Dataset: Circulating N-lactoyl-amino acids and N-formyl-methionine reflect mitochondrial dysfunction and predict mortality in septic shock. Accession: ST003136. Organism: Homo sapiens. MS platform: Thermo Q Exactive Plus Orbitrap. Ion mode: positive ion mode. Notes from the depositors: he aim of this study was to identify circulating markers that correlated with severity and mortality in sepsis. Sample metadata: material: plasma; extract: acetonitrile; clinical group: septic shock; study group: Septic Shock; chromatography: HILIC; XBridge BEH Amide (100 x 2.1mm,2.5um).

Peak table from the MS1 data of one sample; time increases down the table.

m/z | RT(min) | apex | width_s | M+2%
218.150 | 4.88 | 3.4e5 | 6 | -
445.181 | 4.88 | 3.1e5 | 5 | -
118.101 | 4.88 | 2.9e5 | 5 | -
120.093 | 4.88 | 2.6e5 | 7 | -
118.079 | 4.88 | 2.4e5 | 6 | -
155.081 | 4.88 | 2.2e5 | 6 | -
98.035 | 4.88 | 2.1e5 | 9 | -
162.050 | 4.88 | 2.0e5 | 9 | -
295.000 | 4.88 | 1.9e5 | 9 | -
188.103 | 4.88 | 1.9e5 | 7 | -
115.061 | 4.88 | 1.6e5 | 9 | -
307.095 | 4.88 | 1.4e5 | 6 | -
567.012 | 4.88 | 1.4e5 | 7 | -
758.568 | 4.88 | 1.2e5 | 8 | -
628.128 | 4.88 | 1.2e5 | 6 | -
126.016 | 4.88 | 1.2e5 | 5 | -
245.124 | 4.88 | 9.6e4 | 9 | -
171.981 | 4.88 | 9.5e4 | 12 | -
103.087 | 4.88 | 9.1e4 | 7 | -
588.993 | 4.88 | 8.8e4 | 7 | -
245.149 | 4.88 | 8.1e4 | 11 | -
337.142 | 4.88 | 8.0e4 | 6 | -
202.068 | 4.88 | 7.8e4 | 7 | -
96.081 | 4.88 | 7.3e4 | 7 | -
211.144 | 4.88 | 6.2e4 | 6 | -
260.053 | 4.88 | 5.8e4 | 11 | -
557.124 | 4.88 | 5.8e4 | 5 | -
894.937 | 4.88 | 5.4e4 | 5 | -
115.095 | 4.88 | 5.4e4 | 7 | -
186.076 | 4.88 | 5.2e4 | 13 | -
783.571 | 4.88 | 4.8e4 | 5 | -
103.050 | 4.88 | 4.5e4 | 14 | -
167.089 | 4.88 | 4.3e4 | 13 | -
254.138 | 4.88 | 3.7e4 | 7 | -
159.064 | 4.88 | 3.4e4 | 6 | -
773.076 | 4.89 | 5.2e5 | 5 | -
273.018 | 4.89 | 3.8e5 | 7 | -
493.130 | 4.89 | 3.5e5 | 6 | -
454.600 | 4.89 | 2.6e5 | 5 | -
212.103 | 4.89 | 2.4e5 | 6 | -
795.058 | 4.89 | 2.4e5 | 5 | -
119.092 | 4.89 | 2.2e5 | 6 | -
648.061 | 4.89 | 1.8e5 | 5 | -
670.044 | 4.89 | 1.8e5 | 6 | -
817.040 | 4.89 | 1.5e5 | 6 | -
534.038 | 4.89 | 1.1e5 | 5 | -
328.067 | 4.89 | 1.0e5 | 6 | -
692.026 | 4.89 | 8.7e4 | 6 | -
422.010 | 4.89 | 7.2e4 | 6 | -
301.118 | 4.89 | 7.1e4 | 5 | -
797.054 | 4.89 | 7.1e4 | 5 | -
641.317 | 4.89 | 6.7e4 | 6 | -
305.064 | 4.89 | 5.8e4 | 5 | -
110.071 | 4.89 | 5.4e4 | 9 | -
318.181 | 4.89 | 5.2e4 | 8 | -
539.021 | 4.89 | 4.5e4 | 5 | -
81.053 | 4.89 | 4.2e4 | 14 | -
176.092 | 4.89 | 4.2e4 | 6 | -
171.113 | 4.89 | 3.6e4 | 6 | -
251.036 | 4.91 | 5.3e5 | 6 | -
262.165 | 4.91 | 4.7e5 | 7 | -
119.084 | 4.91 | 3.3e5 | 5 | -
108.011 | 4.91 | 3.2e5 | 7 | -
104.082 | 4.91 | 2.9e5 | 7 | -
545.029 | 4.91 | 2.6e5 | 6 | -
167.048 | 4.91 | 2.6e5 | 7 | -
127.021 | 4.91 | 2.0e5 | 6 | -
400.028 | 4.91 | 1.3e5 | 6 | -
143.048 | 4.91 | 1.3e5 | 6 | -
218.092 | 4.91 | 1.2e5 | 6 | -
119.093 | 4.91 | 1.2e5 | 5 | -
99.066 | 4.91 | 1.2e5 | 7 | -
383.094 | 4.91 | 9.7e4 | 5 | -
188.128 | 4.91 | 9.6e4 | 6 | -
376.050 | 4.91 | 9.5e4 | 5 | -
127.019 | 4.91 | 8.2e4 | 6 | -
73.084 | 4.93 | 6.7e5 | 5 | -
300.174 | 4.93 | 6.2e5 | 7 | -
114.055 | 4.93 | 4.1e5 | 7 | -
542.148 | 4.93 | 3.9e5 | 6 | -
381.105 | 4.93 | 3.6e5 | 6 | -
184.090 | 4.93 | 2.9e5 | 11 | -
397.079 | 4.93 | 2.3e5 | 6 | -
163.978 | 4.93 | 1.5e5 | 8 | -
295.058 | 4.93 | 1.4e5 | 13 | -
174.112 | 4.93 | 1.3e5 | 12 | -
286.107 | 4.93 | 1.0e5 | 6 | -
338.130 | 4.93 | 9.0e4 | 6 | -
132.066 | 4.93 | 6.3e4 | 8 | -
145.133 | 4.93 | 5.7e4 | 5 | -
457.970 | 4.93 | 5.4e4 | 6 | -
100.039 | 4.93 | 3.5e4 | 9 | -
146.081 | 4.95 | 5.1e5 | 4 | -
332.110 | 4.95 | 4.2e5 | 6 | -
145.049 | 4.95 | 3.8e5 | 4 | -
239.091 | 4.95 | 3.2e5 | 7 | -
154.047 | 4.95 | 1.9e5 | 5 | -
475.063 | 4.95 | 1.8e5 | 8 | -
350.049 | 4.95 | 1.7e5 | 11 | -
208.138 | 4.95 | 1.7e5 | 6 | -
564.130 | 4.95 | 1.3e5 | 5 | -
202.143 | 4.95 | 1.2e5 | 7 | -
150.000 | 4.95 | 1.1e5 | 16 | -
244.111 | 4.95 | 1.1e5 | 7 | -
332.955 | 4.95 | 1.1e5 | 7 | -
199.001 | 4.95 | 9.9e4 | 16 | -
180.102 | 4.95 | 8.3e4 | 21 | -
303.071 | 4.95 | 8.2e4 | 5 | -
407.238 | 4.97 | 8.5e5 | 5 | -
185.960 | 4.97 | 2.7e5 | 6 | -
100.112 | 4.97 | 2.1e5 | 16 | -
408.007 | 4.97 | 7.7e4 | 9 | -
146.081 | 4.99 | 8.2e5 | 6 | -
205.121 | 4.99 | 6.1e5 | 7 | -
206.135 | 4.99 | 3.1e5 | 7 | -
262.069 | 4.99 | 2.5e5 | 5 | -
608.312 | 4.99 | 1.7e5 | 6 | -
242.079 | 4.99 | 1.2e5 | 6 | -
195.087 | 4.99 | 7.1e4 | 19 | -
167.031 | 5.01 | 7.0e5 | 5 | -
207.131 | 5.01 | 5.5e5 | 7 | -
230.152 | 5.01 | 2.4e5 | 7 | -
188.176 | 5.01 | 1.6e5 | 16 | -
268.088 | 5.01 | 1.0e5 | 5 | -
168.063 | 5.01 | 9.2e4 | 4 | -
249.073 | 5.01 | 8.5e4 | 5 | -
251.136 | 5.03 | 8.1e5 | 5 | -
158.092 | 5.03 | 7.9e5 | 3 | -
503.113 | 5.03 | 7.0e5 | 7 | -
208.094 | 5.03 | 6.2e5 | 5 | -
204.030 | 5.03 | 5.0e5 | 5 | -
195.074 | 5.03 | 2.5e5 | 3 | -
408.073 | 5.03 | 2.4e5 | 7 | -
231.134 | 5.03 | 2.4e5 | 5 | -
430.161 | 5.03 | 2.2e5 | 7 | -
95.060 | 5.03 | 1.9e5 | 6 | -
180.074 | 5.03 | 1.7e5 | 6 | -
153.064 | 5.03 | 1.5e5 | 9 | -
307.065 | 5.03 | 1.3e5 | 6 | -
386.124 | 5.03 | 9.5e4 | 9 | -
127.087 | 5.03 | 9.2e4 | 15 | -
419.103 | 5.03 | 7.8e4 | 7 | -
289.071 | 5.03 | 7.7e4 | 6 | -
374.034 | 5.05 | 6.3e5 | 7 | -
230.133 | 5.05 | 4.7e5 | 8 | -
131.081 | 5.05 | 4.6e5 | 7 | -
157.097 | 5.05 | 3.9e5 | 12 | -
219.047 | 5.05 | 3.8e5 | 6 | -
550.114 | 5.05 | 3.7e5 | 5 | -
359.124 | 5.05 | 3.3e5 | 9 | -
227.064 | 5.05 | 2.3e5 | 5 | -
403.141 | 5.05 | 2.0e5 | 14 | -
212.103 | 5.05 | 1.8e5 | 3 | -
359.135 | 5.05 | 1.7e5 | 8 | -
501.198 | 5.05 | 1.2e5 | 10 | -
225.067 | 5.05 | 1.2e5 | 5 | -
780.550 | 5.05 | 1.1e5 | 12 | -
71.062 | 5.05 | 8.7e4 | 6 | -
87.055 | 5.05 | 8.0e4 | 31 | -
93.021 | 5.05 | 4.7e4 | 22 | -
389.136 | 5.07 | 8.3e5 | 10 | -
158.081 | 5.07 | 5.2e5 | 7 | -
225.046 | 5.07 | 4.3e5 | 15 | -
98.060 | 5.07 | 3.3e5 | 7 | -
176.128 | 5.07 | 2.3e5 | 6 | -
227.083 | 5.07 | 1.8e5 | 9 | -
541.082 | 5.07 | 1.5e5 | 7 | -
395.155 | 5.07 | 1.5e5 | 9 | -
799.842 | 5.07 | 1.1e5 | 5 | -
288.086 | 5.07 | 1.1e5 | 13 | -
397.121 | 5.09 | 8.9e5 | 16 | -
241.571 | 5.09 | 7.9e5 | 12 | -
242.575 | 5.09 | 7.1e5 | 6 | -
158.067 | 5.09 | 7.0e5 | 8 | -
182.048 | 5.09 | 6.8e5 | 9 | -
123.044 | 5.09 | 5.2e5 | 14 | -
174.087 | 5.09 | 4.9e5 | 16 | -
221.063 | 5.09 | 4.7e5 | 15 | -
390.105 | 5.09 | 3.6e5 | 16 | -
648.334 | 5.09 | 3.2e5 | 5 | -
242.067 | 5.09 | 2.9e5 | 18 | -
418.131 | 5.09 | 2.7e5 | 7 | -
396.126 | 5.09 | 2.4e5 | 15 | -
145.097 | 5.09 | 2.3e5 | 15 | -
108.048 | 5.09 | 2.0e5 | 5 | -
245.149 | 5.09 | 1.9e5 | 18 | -
249.096 | 5.09 | 1.6e5 | 13 | -
98.035 | 5.09 | 1.4e5 | 9 | -
103.050 | 5.09 | 1.1e5 | 18 | -
95.049 | 5.09 | 1.1e5 | 15 | -
221.024 | 5.09 | 1.0e5 | 20 | -
211.059 | 5.09 | 9.6e4 | 5 | -
576.106 | 5.09 | 9.2e4 | 12 | -
174.124 | 5.11 | 7.0e5 | 7 | -
130.050 | 5.11 | 3.4e5 | 19 | -
203.066 | 5.11 | 2.0e5 | 14 | -
509.162 | 5.11 | 1.5e5 | 5 | -
396.149 | 5.11 | 1.5e5 | 7 | -
254.139 | 5.11 | 1.2e5 | 6 | -
203.037 | 5.11 | 1.1e5 | 9 | -
